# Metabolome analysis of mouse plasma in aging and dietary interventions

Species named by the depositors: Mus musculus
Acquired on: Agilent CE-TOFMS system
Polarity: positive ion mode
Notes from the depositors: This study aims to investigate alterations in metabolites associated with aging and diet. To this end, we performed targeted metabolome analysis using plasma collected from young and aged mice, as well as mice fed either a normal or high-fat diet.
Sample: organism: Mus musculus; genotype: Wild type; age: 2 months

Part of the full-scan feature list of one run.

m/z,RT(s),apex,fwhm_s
135.027,2764,2.9e3,11
97.202,2764,2.6e3,9
67.162,2766,3.4e3,7
66.941,2766,3.4e3,7
66.973,2766,3.1e3,7
84.962,2766,2.9e3,10
116.986,2767,5.2e3,4
65.996,2768,9.1e3,8
83.149,2768,2.6e3,5
66.446,2769,5.6e3,6
68.998,2770,5.8e3,72
66.634,2770,4.6e3,7
66.964,2770,3.3e3,7
55.037,2771,1.1e4,8
67.026,2771,3.3e3,7
116.996,2772,5.5e3,25
135.023,2772,3.1e3,10
165.014,2772,2.7e3,75
84.962,2773,2.8e3,5
67.266,2774,2.7e3,6
153.035,2775,5.9e3,7
162.990,2776,4.4e3,14
107.069,2776,4.0e3,11
97.216,2776,2.7e3,5
67.257,2778,2.9e3,4
67.337,2778,2.6e3,5
64.017,2779,4.1e3,71
151.088,2782,4.0e3,7
84.962,2782,2.9e3,11
83.149,2784,2.9e3,42
297.245,2784,2.6e3,13
97.171,2784,6.6e3,190
151.095,2784,4.5e3,37
116.996,2787,5.4e3,7
66.625,2787,4.5e3,7
135.027,2787,2.8e3,5
93.053,2788,6.7e3,110
66.206,2788,9.5e3,5
66.512,2788,5.2e3,4
67.025,2789,3.3e3,16
65.893,2790,1.0e4,5
66.709,2790,4.1e3,7
67.238,2791,2.8e3,5
107.073,2792,3.5e3,10
116.996,2793,4.8e3,6
385.291,2794,2.7e3,121
425.219,2794,6.9e3,14
65.902,2796,1.1e4,3
66.029,2796,9.0e3,5
107.072,2796,3.8e3,8
66.160,2797,1.3e4,11
67.138,2798,4.2e3,6
297.239,2800,2.7e3,11
66.634,2801,4.7e3,6
66.700,2802,4.1e3,11
116.991,2803,6.8e3,5
84.962,2803,3.0e3,14
87.081,2806,2.6e3,47
165.014,2806,2.6e3,6
425.213,2808,6.7e3,7
107.072,2809,3.8e3,7
425.220,2810,7.1e3,11
297.245,2810,2.8e3,11
297.239,2811,2.7e3,7
151.089,2812,4.1e3,10
67.313,2814,2.6e3,6
66.851,2815,3.6e3,6
66.314,2816,6.9e3,6
68.017,2816,3.9e3,8
107.069,2816,3.5e3,3
116.996,2818,5.5e3,19
162.995,2818,4.4e3,31
84.962,2818,3.0e3,45
66.653,2819,4.4e3,9
68.020,2820,3.8e3,6
68.076,2820,2.9e3,6
65.860,2821,1.1e4,5
65.991,2822,9.3e3,5
135.002,2822,5.5e3,5
311.260,2824,4.6e3,5
55.037,2828,1.1e4,7
67.271,2830,2.9e3,11
107.072,2831,3.9e3,18
66.024,2832,8.7e3,11
297.239,2832,2.9e3,4
66.945,2833,3.3e3,3
97.212,2834,2.6e3,5
68.998,2834,5.7e3,53
64.017,2835,3.8e3,46
457.353,2835,2.7e3,18
116.996,2836,5.6e3,15
67.162,2836,3.6e3,6
165.063,2837,4.9e3,55
84.959,2837,3.3e3,5
66.207,2838,9.5e3,5
107.068,2838,3.9e3,5
182.033,2838,3.2e3,76
267.228,2839,2.7e3,15
425.219,2842,6.6e3,5
67.238,2842,2.8e3,5
